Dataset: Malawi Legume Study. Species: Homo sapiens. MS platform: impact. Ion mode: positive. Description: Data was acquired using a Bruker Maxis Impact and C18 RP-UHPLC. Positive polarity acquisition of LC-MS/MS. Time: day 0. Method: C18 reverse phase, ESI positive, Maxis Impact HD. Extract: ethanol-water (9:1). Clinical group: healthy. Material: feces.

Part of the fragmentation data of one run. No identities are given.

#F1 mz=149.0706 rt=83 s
mz[132.003] = 0.14
mz[105.033] = 1.00

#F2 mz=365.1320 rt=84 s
mz[365.137] = 1.00
mz[339.186] = 0.08
mz[337.192] = 0.05
mz[331.015] = 0.06
mz[306.056] = 0.08
mz[291.095] = 0.08
mz[283.034] = 0.09
mz[264.916] = 0.08
mz[249.147] = 0.06
mz[245.067] = 0.05
mz[130.134] = 0.05
mz[125.127] = 0.09
mz[123.077] = 0.07
mz[106.034] = 0.06

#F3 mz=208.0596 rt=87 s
mz[208.058] = 0.52
mz[197.022] = 0.11
mz[195.984] = 0.08
mz[190.049] = 0.28
mz[190.030] = 0.21
mz[184.969] = 0.12
mz[173.985] = 0.09
mz[166.099] = 0.13
mz[163.058] = 0.36
mz[162.056] = 1.00
mz[144.002] = 0.10
mz[125.985] = 0.15
mz[105.032] = 0.21
mz[81.044] = 0.11

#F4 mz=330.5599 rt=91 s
mz[300.039] = 0.15
mz[282.026] = 0.31
mz[264.022] = 0.06
mz[239.239] = 0.08
mz[239.087] = 0.06
mz[228.063] = 0.06
mz[227.063] = 0.06
mz[208.060] = 0.08
mz[162.056] = 0.12
mz[162.021] = 0.07
mz[150.063] = 0.09
mz[149.060] = 1.00
mz[144.046] = 0.06
mz[105.033] = 0.09

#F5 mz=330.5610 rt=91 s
mz[300.042] = 0.15
mz[282.023] = 0.15
mz[263.914] = 0.07
mz[254.030] = 0.05
mz[238.038] = 0.12
mz[228.054] = 0.07
mz[208.059] = 0.12
mz[191.014] = 0.06
mz[190.049] = 0.13
mz[184.006] = 0.06
mz[162.055] = 0.24
mz[150.062] = 0.07
mz[149.060] = 1.00
mz[141.817] = 0.06

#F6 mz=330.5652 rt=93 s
mz[300.037] = 0.07
mz[282.028] = 0.08
mz[278.058] = 0.06
mz[264.030] = 0.05
mz[264.007] = 0.05
mz[228.050] = 0.09
mz[220.028] = 0.14
mz[210.046] = 0.05
mz[208.059] = 0.11
mz[174.014] = 0.04
mz[163.056] = 0.11
mz[162.055] = 0.17
mz[150.060] = 0.04
mz[149.059] = 1.00

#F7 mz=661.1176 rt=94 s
mz[535.598] = 0.13
mz[477.039] = 0.13
mz[472.073] = 0.17
mz[471.066] = 0.72
mz[454.071] = 0.39
mz[453.058] = 1.00
mz[451.077] = 0.13
mz[300.042] = 0.16
mz[283.035] = 0.20
mz[282.030] = 0.43
mz[264.015] = 0.28
mz[246.007] = 0.18
mz[220.029] = 0.15
mz[175.027] = 0.13

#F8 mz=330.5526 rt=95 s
mz[300.040] = 0.10
mz[282.031] = 0.25
mz[264.020] = 0.16
mz[256.052] = 0.09
mz[235.987] = 0.06
mz[208.060] = 0.16
mz[190.048] = 0.06
mz[165.055] = 0.06
mz[162.056] = 0.46
mz[150.066] = 0.10
mz[149.060] = 1.00
mz[149.020] = 0.05
mz[139.006] = 0.07
mz[105.032] = 0.13

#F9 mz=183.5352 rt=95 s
mz[180.045] = 0.04
mz[177.983] = 0.08
mz[174.042] = 0.05
mz[171.037] = 0.60
mz[162.032] = 1.00
mz[161.987] = 0.06
mz[159.970] = 0.21
mz[153.025] = 0.17
mz[151.028] = 0.07
mz[141.960] = 0.08
mz[131.971] = 0.08
mz[125.988] = 0.03
mz[97.971] = 0.04
mz[83.050] = 0.04

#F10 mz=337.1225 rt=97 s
mz[335.181] = 0.06
mz[319.202] = 0.08
mz[315.013] = 0.06
mz[311.889] = 0.07
mz[282.031] = 0.09
mz[207.124] = 0.07
mz[206.118] = 1.00
mz[198.008] = 0.08
mz[194.015] = 0.07
mz[188.172] = 0.08
mz[184.151] = 0.08
mz[178.047] = 0.07
mz[171.152] = 0.06
mz[107.051] = 0.10

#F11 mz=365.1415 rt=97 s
mz[345.218] = 0.73
mz[339.980] = 1.00
mz[339.221] = 0.76
mz[323.873] = 0.82
mz[319.195] = 0.85
mz[301.059] = 0.67
mz[256.164] = 1.00
mz[197.011] = 0.64
mz[185.986] = 1.00
mz[171.863] = 0.76
mz[163.006] = 0.70
mz[162.055] = 0.76
mz[155.972] = 0.91
mz[128.110] = 0.85

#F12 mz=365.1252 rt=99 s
mz[353.969] = 0.55
mz[319.215] = 1.00
mz[313.919] = 0.45
mz[275.152] = 0.80
mz[274.907] = 0.47
mz[267.137] = 0.80
mz[253.883] = 0.50
mz[229.008] = 0.67
mz[228.049] = 0.57
mz[221.152] = 0.70
mz[206.052] = 0.70
mz[183.023] = 0.60
mz[150.090] = 0.45
mz[75.045] = 0.65

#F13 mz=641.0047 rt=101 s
mz[586.964] = 0.69
mz[556.912] = 0.69
mz[547.268] = 0.97
mz[518.027] = 0.97
mz[488.376] = 0.72
mz[481.416] = 0.78
mz[468.814] = 0.69
mz[442.078] = 0.97
mz[433.042] = 0.72
mz[407.061] = 0.81
mz[360.767] = 0.72
mz[337.101] = 0.75
mz[302.069] = 0.75
mz[155.203] = 1.00

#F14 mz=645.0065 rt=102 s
mz[645.004] = 1.00
mz[642.020] = 0.42
mz[641.499] = 0.75
mz[479.288] = 0.61
mz[429.406] = 0.42
mz[424.469] = 0.39
mz[417.003] = 0.46
mz[337.102] = 0.47
mz[290.840] = 0.56
mz[287.020] = 0.39
mz[229.924] = 0.38
mz[227.048] = 0.39
mz[186.101] = 0.44
mz[149.057] = 0.40

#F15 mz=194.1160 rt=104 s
mz[194.118] = 1.00
mz[191.032] = 0.13
mz[182.123] = 0.13
mz[169.965] = 0.06
mz[150.015] = 0.06
mz[147.043] = 0.10
mz[146.964] = 0.10
mz[140.994] = 0.09
mz[136.051] = 0.08
mz[135.047] = 0.19
mz[107.963] = 0.08
mz[107.043] = 0.11

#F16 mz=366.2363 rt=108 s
mz[334.039] = 0.34
mz[313.290] = 0.33
mz[306.000] = 0.35
mz[303.194] = 0.43
mz[252.020] = 0.36
mz[236.125] = 1.00
mz[214.918] = 0.37
mz[207.956] = 0.44
mz[202.796] = 0.33
mz[189.876] = 0.37
mz[171.152] = 0.43
mz[157.090] = 0.46
mz[137.061] = 0.82
mz[120.081] = 0.31

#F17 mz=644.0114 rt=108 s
mz[644.009] = 1.00
mz[641.679] = 0.06
mz[641.002] = 0.11
mz[622.022] = 0.05
mz[602.047] = 0.07
mz[572.814] = 0.05
mz[515.531] = 0.05
mz[463.961] = 0.10
mz[388.240] = 0.05
mz[379.979] = 0.08
mz[341.142] = 0.05
mz[303.179] = 0.06
mz[301.084] = 0.05
mz[300.025] = 0.05

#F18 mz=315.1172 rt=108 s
mz[303.169] = 0.02
mz[291.009] = 0.02
mz[255.236] = 0.03
mz[206.135] = 0.02
mz[199.144] = 0.04
mz[158.933] = 0.02
mz[150.065] = 0.18
mz[149.059] = 1.00
mz[149.021] = 0.03
mz[145.050] = 0.05
mz[113.060] = 0.03
mz[105.034] = 0.13
mz[99.080] = 0.03
mz[85.101] = 0.04

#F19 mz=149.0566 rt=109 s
mz[149.060] = 1.00
mz[135.040] = 0.08
mz[132.100] = 0.04
mz[122.021] = 0.03
mz[106.036] = 0.04
mz[105.033] = 0.15

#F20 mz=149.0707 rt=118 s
mz[131.996] = 0.42
mz[131.023] = 0.37
mz[118.032] = 0.27
mz[108.055] = 0.46
mz[105.034] = 1.00
mz[105.020] = 0.42
mz[102.050] = 0.28
mz[99.004] = 0.31
mz[95.085] = 0.43
mz[88.015] = 0.48

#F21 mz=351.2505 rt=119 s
mz[332.237] = 0.18
mz[320.991] = 0.10
mz[318.060] = 0.08
mz[313.220] = 0.08
mz[293.198] = 0.09
mz[234.127] = 0.08
mz[207.118] = 0.26
mz[206.117] = 1.00
mz[179.142] = 0.11
mz[159.115] = 0.08
mz[149.061] = 0.15
mz[144.031] = 0.11
mz[114.091] = 0.11
mz[107.045] = 0.08

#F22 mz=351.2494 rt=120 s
mz[349.189] = 0.06
mz[333.221] = 0.05
mz[320.901] = 0.04
mz[307.127] = 0.04
mz[301.042] = 0.04
mz[272.964] = 0.04
mz[256.979] = 0.04
mz[207.118] = 0.18
mz[207.058] = 0.04
mz[206.118] = 1.00
mz[206.085] = 0.04
mz[185.166] = 0.06
mz[179.071] = 0.04
mz[83.088] = 0.04

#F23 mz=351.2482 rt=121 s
mz[351.246] = 0.34
mz[349.190] = 0.04
mz[333.232] = 0.03
mz[318.053] = 0.03
mz[310.381] = 0.03
mz[304.020] = 0.04
mz[276.968] = 0.04
mz[260.038] = 0.04
mz[207.121] = 0.23
mz[206.154] = 0.04
mz[206.118] = 1.00
mz[136.092] = 0.04
mz[124.102] = 0.04
mz[112.109] = 0.04

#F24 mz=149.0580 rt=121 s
mz[149.060] = 1.00
mz[132.106] = 0.04
mz[132.001] = 0.05
mz[130.989] = 0.05
mz[122.020] = 0.05
mz[105.035] = 0.24

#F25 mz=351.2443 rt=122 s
mz[351.247] = 0.50
mz[333.149] = 0.05
mz[332.215] = 0.06
mz[315.206] = 0.04
mz[251.985] = 0.05
mz[207.125] = 0.05
mz[206.118] = 1.00
mz[204.061] = 0.04
mz[201.092] = 0.04
mz[149.056] = 0.07
mz[128.109] = 0.12
mz[111.048] = 0.06
mz[107.050] = 0.08
mz[100.075] = 0.04

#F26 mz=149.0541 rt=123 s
mz[147.034] = 0.14
mz[144.982] = 0.15
mz[135.992] = 0.25
mz[133.005] = 0.14
mz[130.085] = 0.20
mz[128.009] = 0.14
mz[126.038] = 0.18
mz[122.020] = 0.63
mz[121.073] = 0.17
mz[121.029] = 0.19
mz[116.965] = 0.13
mz[107.019] = 0.17
mz[105.033] = 1.00
mz[97.010] = 0.16

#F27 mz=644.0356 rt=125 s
mz[642.249] = 0.60
mz[640.994] = 0.83
mz[583.020] = 0.71
mz[561.188] = 0.60
mz[477.085] = 0.69
mz[430.908] = 0.69
mz[407.055] = 0.62
mz[397.940] = 1.00
mz[384.712] = 0.57
mz[382.105] = 0.79
mz[350.864] = 0.57
mz[309.104] = 0.57
mz[213.965] = 0.67
mz[213.163] = 0.71

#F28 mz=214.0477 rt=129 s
mz[214.048] = 1.00
mz[209.991] = 0.06
mz[193.043] = 0.09
mz[191.046] = 0.04
mz[186.149] = 0.07
mz[178.048] = 0.05
mz[167.019] = 0.08
mz[165.841] = 0.03
mz[162.016] = 0.09
mz[143.997] = 0.12
mz[137.095] = 0.05
mz[134.908] = 0.08
mz[102.969] = 0.05
mz[83.020] = 0.07

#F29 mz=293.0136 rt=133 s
mz[293.017] = 1.00
mz[271.015] = 0.09
mz[253.035] = 0.07
mz[241.036] = 0.12
mz[224.074] = 0.07
mz[219.033] = 0.07
mz[218.009] = 0.11
mz[201.068] = 0.07
mz[189.090] = 0.07
mz[174.055] = 0.07
mz[170.039] = 0.09
mz[165.062] = 0.09
mz[146.068] = 0.09
mz[135.076] = 0.06

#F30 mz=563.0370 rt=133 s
mz[546.169] = 0.11
mz[517.180] = 0.11
mz[416.899] = 0.08
mz[363.011] = 0.14
mz[347.934] = 0.08
mz[337.104] = 0.20
mz[311.022] = 0.14
mz[299.920] = 0.09
mz[295.008] = 0.13
mz[294.022] = 0.08
mz[293.014] = 1.00
mz[270.969] = 0.08
mz[248.078] = 0.11
mz[185.048] = 0.09
